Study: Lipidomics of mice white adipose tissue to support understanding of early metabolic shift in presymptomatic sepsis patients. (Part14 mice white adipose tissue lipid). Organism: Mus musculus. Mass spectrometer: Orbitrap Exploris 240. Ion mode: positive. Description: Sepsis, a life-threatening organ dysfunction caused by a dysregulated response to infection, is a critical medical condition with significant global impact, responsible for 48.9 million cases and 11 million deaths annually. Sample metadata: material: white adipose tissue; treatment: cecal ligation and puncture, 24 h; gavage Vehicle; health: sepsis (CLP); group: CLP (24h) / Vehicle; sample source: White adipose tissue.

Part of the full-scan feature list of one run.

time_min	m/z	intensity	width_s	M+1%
14.80	670.634	1.5e6	4	42
14.80	341.305	1.2e6	4	21
14.80	698.666	8.5e5	4	44
14.80	625.577	6.8e5	4	41
14.80	1288.103	6.0e5	3	76
14.80	715.545	5.9e5	4	47
14.80	696.614	5.0e5	4	58
14.80	709.528	3.6e5	3	42
14.80	752.676	3.4e5	4	67
14.80	888.764	3.3e5	13	58
14.80	893.719	3.2e5	11	43
14.80	705.517	3.1e5	4	45
14.80	1267.173	3.0e5	3	-
14.80	732.540	3.0e5	4	44
14.81	694.635	9.3e5	5	60
14.82	668.619	8.6e5	5	46
14.82	722.628	4.9e5	7	49
14.82	700.595	3.0e5	5	-
14.84	673.574	8.3e5	4	51
14.84	689.549	3.2e5	5	48
14.85	1318.455	3.3e6	4	119
14.85	1304.422	8.1e5	3	118
14.85	1303.419	5.8e5	3	-
14.85	1368.184	4.0e5	3	127
14.86	1290.419	8.3e5	3	119
14.86	1326.321	4.8e5	7	-
14.87	1458.232	8.8e5	11	135
14.89	720.650	7.4e5	4	52
14.89	1278.333	6.6e5	4	119
14.89	725.606	4.9e5	4	44
14.89	890.779	3.0e5	6	74
14.91	980.278	1.8e6	4	97
14.92	709.719	3.2e5	4	49
14.93	672.627	3.2e6	4	47
14.93	723.734	1.8e6	4	46
14.93	632.634	1.4e6	4	53
14.93	694.635	9.4e5	4	46
14.93	964.338	6.6e5	3	88
14.93	916.797	4.4e5	5	59
14.93	688.601	4.2e5	3	41
14.93	914.783	3.6e5	13	67
14.94	744.654	3.1e6	5	50
14.94	634.649	4.7e5	8	44
14.94	707.739	3.0e5	4	-
14.95	1308.216	1.3e6	5	-
14.96	758.670	3.2e6	7	56
14.96	1309.217	1.8e6	5	114
14.96	738.550	1.2e6	23	39
14.96	732.617	1.2e6	5	45
14.96	800.716	7.5e5	5	49
14.96	1364.279	5.5e5	4	110
14.96	786.701	5.4e5	6	63
14.96	757.649	4.9e5	6	-
14.96	753.546	3.7e5	6	52
14.97	684.614	4.6e5	14	-
14.97	1146.326	3.9e5	5	102
14.99	812.654	7.3e5	4	58
14.99	1399.266	5.7e5	18	-
15.01	1218.366	1.5e6	3	114
15.01	710.630	7.9e5	8	46
15.01	1443.402	4.3e5	4	-
15.01	766.692	3.7e5	7	53
15.01	715.585	3.5e5	9	40
15.01	1445.401	3.5e5	5	-
15.02	912.767	3.0e5	5	64
15.03	736.645	1.1e6	7	45
15.03	792.707	5.3e5	5	51
15.03	741.600	4.9e5	5	63
15.05	1398.266	4.4e5	16	-
15.05	767.616	4.3e5	6	55
15.05	818.721	3.9e5	5	59
15.06	1082.383	1.8e6	3	103
15.06	762.661	9.7e5	6	54
15.06	1400.266	6.7e5	17	84
15.07	852.708	3.6e5	3	-
15.09	1392.474	2.4e6	3	133
15.09	652.661	8.7e5	4	44
15.09	1378.442	4.6e5	4	112
15.09	1364.433	3.6e5	4	116
15.09	674.643	3.4e5	4	53
15.10	788.676	2.3e6	5	52
15.10	833.584	1.8e6	4	58
15.10	854.703	1.8e6	4	71
15.10	840.686	1.7e6	4	64
15.10	793.632	9.8e5	5	48
15.10	830.723	4.2e5	5	46
15.10	816.704	3.3e5	12	57
15.11	868.717	2.6e6	5	67
15.11	844.739	6.0e5	5	58
15.11	809.606	5.5e5	5	72
15.13	1353.348	4.1e5	4	115
15.13	1352.346	3.0e5	3	-
15.15	1248.249	3.1e5	7	119
15.18	819.648	6.3e5	5	55
15.19	1055.298	1.4e6	4	85
15.19	814.693	1.3e6	7	59
15.19	1054.297	1.3e6	4	-
15.19	870.754	6.0e5	6	66
15.19	835.622	5.0e5	5	49
15.19	1491.010	4.0e5	5	93
15.19	1445.944	3.6e5	4	77
15.21	1440.990	1.8e6	5	80
15.22	896.773	1.3e6	4	73
15.22	1293.385	1.3e6	3	99
15.22	1292.385	9.0e5	3	-
15.22	861.636	7.6e5	5	50
15.22	757.649	6.8e5	5	-
15.22	1038.357	4.7e5	3	87
15.22	918.810	4.4e5	5	53
15.22	944.828	4.0e5	7	50
15.22	892.793	2.9e5	8	40
15.23	840.707	3.6e6	4	57
15.23	1449.979	1.5e6	3	87
15.23	882.755	1.0e6	4	64
15.23	845.663	1.0e6	5	59
15.23	868.739	8.4e5	5	63
15.23	760.677	4.0e5	7	-
15.23	936.822	3.7e5	5	55
15.23	890.779	3.5e5	6	-
15.23	750.660	3.1e5	5	51
15.24	1471.959	1.9e6	4	92
15.24	670.635	7.3e5	3	45
15.24	675.591	5.9e5	4	55
15.24	776.676	5.4e5	5	42
15.24	1493.936	4.9e5	4	67
15.24	722.665	4.0e5	3	52
15.24	803.695	3.4e5	7	81
15.27	842.246	6.3e5	3	69
15.27	841.246	3.2e5	3	-
15.28	802.691	6.0e5	7	-
15.29	807.647	3.2e5	5	55
15.30	1466.492	1.6e6	4	141
15.30	1452.460	5.2e5	4	112
15.30	1439.457	3.3e5	4	83
15.30	1493.022	3.1e5	5	75
15.30	1451.456	3.0e5	3	-
15.31	1157.402	1.5e6	3	88
15.31	1156.401	1.2e6	4	-
15.31	908.771	6.4e5	4	55
15.31	828.707	6.3e5	5	60
15.32	866.724	2.1e6	4	60
15.32	871.679	1.0e6	4	63
15.32	887.653	8.6e5	5	63
15.32	922.787	7.1e5	5	69
15.32	833.663	3.7e5	5	63
15.32	884.768	3.6e5	7	53
15.34	712.645	4.0e5	14	57
15.35	882.755	9.6e5	4	65
15.35	920.772	7.4e5	3	57
15.37	854.723	2.8e6	4	57
15.37	892.740	2.1e6	5	65
15.37	859.679	1.4e6	4	57
15.37	910.786	1.4e6	4	63
15.37	875.653	1.1e6	4	54
15.37	897.695	9.8e5	5	65
15.37	913.668	9.6e5	5	62
15.37	948.802	9.3e5	5	64
15.37	896.772	7.5e5	4	61
15.37	934.786	4.7e5	5	64
15.37	722.666	3.5e5	4	49
15.38	738.661	3.4e5	6	50
15.41	764.676	1.6e6	5	48
15.41	769.632	8.6e5	5	49
15.41	820.738	8.0e5	5	52
15.41	873.838	6.4e5	4	62
15.41	785.607	4.3e5	5	69
15.41	800.751	4.3e5	4	55
15.41	806.724	3.9e5	5	55
15.43	878.756	1.4e6	3	133
15.43	811.622	9.2e5	5	55
15.43	1128.316	9.1e5	3	101
15.43	878.256	7.3e5	4	-
15.43	1367.404	6.4e5	4	109
15.43	1366.404	4.6e5	4	-
15.44	790.692	3.0e6	5	52
15.44	795.648	1.5e6	5	52
15.44	846.754	1.3e6	6	54
15.44	832.740	7.5e5	5	57
15.46	1443.006	5.7e5	5	81
15.48	858.756	2.2e6	5	59
15.48	1473.976	7.2e5	5	93
15.48	1451.995	4.1e5	4	89
15.49	821.663	3.7e6	5	56
15.49	872.770	3.5e6	5	59
15.49	837.637	2.5e6	5	55
15.49	844.734	2.5e6	8	61
15.49	623.002	3.8e5	4	84
15.53	919.746	1.0e6	4	56
15.53	1230.420	8.1e5	3	114
15.53	996.823	5.6e5	4	71
15.53	1052.885	5.3e5	4	77
15.53	1001.778	5.2e5	4	57
15.53	923.712	5.0e5	8	58
15.53	939.684	4.3e5	9	54
15.54	974.817	3.5e5	11	72
15.56	898.785	3.6e6	6	64
15.56	863.653	2.5e6	5	64
15.56	884.771	1.8e6	6	61
15.59	915.265	1.6e6	3	168
15.59	481.413	3.7e5	4	73
15.60	961.815	4.9e5	5	72
15.61	919.758	7.6e5	5	-
15.61	804.707	7.5e5	5	58
15.61	1441.424	4.3e5	4	114
15.62	909.767	3.1e5	6	-
15.64	935.781	5.3e5	5	-
15.64	978.849	4.9e5	4	60
15.64	964.833	3.4e5	5	85
15.66	1202.333	6.8e5	3	113
15.66	203.086	3.1e5	7	-
15.67	830.723	3.2e6	4	56
15.67	944.770	3.0e6	4	69
15.67	886.786	1.7e6	4	60
15.67	835.678	1.2e6	4	61
15.67	949.726	1.2e6	4	54
15.67	965.699	9.8e5	4	67
15.67	1000.834	8.4e5	4	73
15.67	851.653	7.4e5	4	63
15.67	986.818	6.0e5	4	72
15.67	972.801	5.7e5	4	62
15.67	873.773	4.8e5	4	-
15.67	1445.021	3.1e5	5	90
15.68	856.739	3.3e6	5	63
15.68	912.801	1.8e6	5	61
15.68	849.838	3.7e5	3	52
15.69	861.695	1.4e6	4	59
15.69	1471.037	1.0e6	5	78
15.69	877.668	8.5e5	5	61
15.70	875.854	5.7e5	4	55
15.70	802.765	3.2e5	4	70
15.70	880.718	3.0e5	3	66
15.70	824.748	3.0e5	4	63
15.73	952.274	1.5e6	3	167
15.73	766.692	7.8e5	5	58
15.73	740.676	5.3e5	7	50
15.73	771.647	3.9e5	4	44
15.75	1304.439	5.8e5	4	115
15.75	822.752	4.0e5	7	54
15.76	887.710	3.9e5	4	64
15.77	797.663	2.1e6	5	58
15.77	813.637	1.1e6	5	54
15.77	882.755	8.2e5	5	67
15.78	848.769	2.7e6	5	53
15.78	834.755	1.1e6	5	57
15.78	951.743	4.9e5	4	-
15.79	839.654	3.0e6	5	57
15.79	1002.848	5.0e5	5	65
15.79	967.716	3.8e5	4	89
15.79	1028.886	3.4e5	4	-
15.79	974.818	3.2e5	5	67
15.79	859.753	3.2e5	5	-
15.80	860.771	3.0e6	5	64
15.80	925.725	2.1e6	4	66
15.80	976.832	1.8e6	4	72
15.80	946.786	1.6e6	4	-
15.80	941.700	1.5e6	4	67
15.80	948.799	1.3e6	4	59
15.80	962.817	1.0e6	4	66
15.80	1003.794	4.2e5	3	65
15.80	972.822	3.0e5	4	-
15.81	998.838	5.5e5	4	93
15.81	1054.900	4.8e5	3	97
15.81	637.018	4.3e5	3	69
15.85	885.768	7.6e5	5	-
15.85	934.672	4.4e5	3	58
15.86	943.699	8.2e5	6	-
15.87	989.282	1.5e6	4	-
15.87	871.868	7.3e5	3	-
15.87	884.768	7.2e5	3	-
15.87	1279.352	6.9e5	3	-
15.87	1276.351	5.4e5	3	-
15.88	989.784	3.0e6	3	157
15.88	973.805	6.2e5	3	-
15.89	224.196	7.5e5	5	-
15.89	1474.058	5.9e5	5	-
15.89	868.742	4.6e5	5	-
15.89	905.738	4.6e5	5	-
15.89	520.333	3.7e5	7	-
15.89	368.425	3.7e5	6	-
15.90	966.849	2.2e6	5	80
15.90	980.865	2.2e6	6	81
15.90	937.795	1.4e6	5	-
15.90	969.716	1.2e6	5	90
15.90	897.865	1.1e6	5	-
15.90	910.785	1.0e6	5	-
15.90	599.503	7.3e5	5	-
15.90	875.767	6.7e5	3	-
15.90	224.446	5.8e5	3	-
15.90	438.379	5.8e5	10	-
15.90	754.690	5.5e5	5	-
15.90	1448.037	4.5e5	5	-
15.90	227.452	4.0e5	7	-
15.91	203.086	2.2e6	5	-
15.91	911.786	1.4e6	7	-
15.91	960.687	7.4e5	6	-
15.91	963.696	7.2e5	5	73
15.91	959.683	5.9e5	5	-
15.91	304.300	4.8e5	9	-
15.91	224.440	3.2e5	3	-
15.92	228.105	5.2e5	19	-
15.92	1473.054	4.9e5	3	-
15.92	526.431	4.0e5	130	-
15.93	683.601	1.3e6	9	55
15.93	1380.460	7.8e5	3	-
15.93	1382.456	3.3e5	3	-
15.95	806.724	1.3e6	7	54
15.95	976.833	1.2e6	4	65
15.95	989.843	8.7e5	3	54
15.95	962.818	6.3e5	3	70
15.95	681.484	3.2e5	12	-
15.96	832.738	3.5e6	5	56
15.96	742.675	2.2e6	9	58
15.96	964.833	1.5e6	5	62
15.96	728.659	1.4e6	9	-
15.96	951.741	1.2e6	3	41
15.96	950.817	1.1e6	7	59
15.96	925.727	1.0e6	3	41
15.96	1002.850	9.7e5	4	75
15.96	941.700	7.2e5	3	54
15.96	967.716	6.2e5	3	65
15.96	988.832	4.8e5	4	-
15.97	978.848	2.8e6	4	72
15.97	927.741	2.6e6	4	65
15.97	943.715	1.6e6	5	65
15.97	888.801	1.5e6	5	56
15.97	837.694	1.0e6	5	54
15.97	862.783	4.9e5	5	-
15.97	861.768	4.8e5	5	-
15.97	875.789	4.0e5	5	-
15.98	853.668	5.4e5	4	54
16.00	705.583	3.5e6	9	49
16.00	863.710	2.9e6	5	57
16.00	915.821	1.8e6	5	36
16.00	901.806	9.1e5	7	-
16.00	721.553	8.8e5	7	44
16.01	1026.794	2.6e6	3	134
16.01	879.684	1.6e6	5	59
16.01	1026.293	1.2e6	3	-
16.02	889.726	2.0e6	5	62
16.02	941.836	1.4e6	5	-
16.04	905.699	1.2e6	5	61
16.04	295.956	2.9e5	12	-
16.06	953.758	6.8e5	5	79
16.06	969.731	5.3e5	5	71
16.06	1351.372	4.6e5	4	116
16.06	1350.373	3.3e5	4	-
16.07	1004.864	7.1e5	5	64
16.07	990.848	3.3e5	5	82
16.08	794.723	3.3e6	5	55
16.08	927.741	2.6e6	4	61
16.08	978.848	2.6e6	4	67
16.08	943.715	1.6e6	5	70
16.08	950.814	1.4e6	5	50
16.08	799.678	1.3e6	4	53
16.08	964.833	1.1e6	4	88
16.08	768.708	9.9e5	7	62
16.08	836.771	7.7e5	4	52
16.08	910.786	7.2e5	6	69
16.08	824.769	7.2e5	5	51
16.08	815.653	5.9e5	3	47
16.08	288.922	4.6e5	11	-
16.09	850.783	2.0e6	5	55
16.10	841.668	2.6e6	4	50
16.10	722.527	3.5e5	11	-
16.11	1453.478	3.4e5	3	111
16.13	1063.802	2.0e6	3	174
16.13	1063.301	9.1e5	3	-
16.13	936.688	6.0e5	3	46
16.15	974.818	9.4e5	3	-
16.16	945.715	1.6e6	5	45
16.16	962.704	6.5e5	7	-
16.17	913.798	1.4e6	6	-
16.18	982.880	3.3e6	5	68
16.18	203.086	2.8e6	5	-
16.18	601.519	1.4e6	4	-
16.18	227.452	1.3e6	5	-
16.18	224.700	1.2e6	3	-
16.18	971.730	1.1e6	5	-
16.18	218.195	9.4e5	5	-
16.19	939.811	1.6e6	5	-
16.19	912.799	1.0e6	5	-
16.19	988.718	7.4e5	4	-
16.19	224.950	6.7e5	4	-
16.20	948.799	2.1e6	5	82
16.20	782.723	8.1e5	7	-
16.22	952.833	1.5e6	5	76
16.22	978.848	7.4e5	3	64
16.22	680.480	5.5e5	24	-
16.22	1425.392	3.4e5	3	-
16.22	468.389	3.1e5	12	-
16.23	980.864	3.4e6	5	68
16.23	966.848	1.7e6	5	79
16.23	808.739	7.2e5	5	-
16.23	927.743	6.0e5	2	-
16.23	1426.391	5.5e5	3	-
16.24	929.757	2.9e6	4	62
16.24	945.731	1.7e6	3	64
16.26	1100.812	1.4e6	3	141
16.26	1100.312	6.2e5	3	-
16.27	705.582	2.9e5	9	-
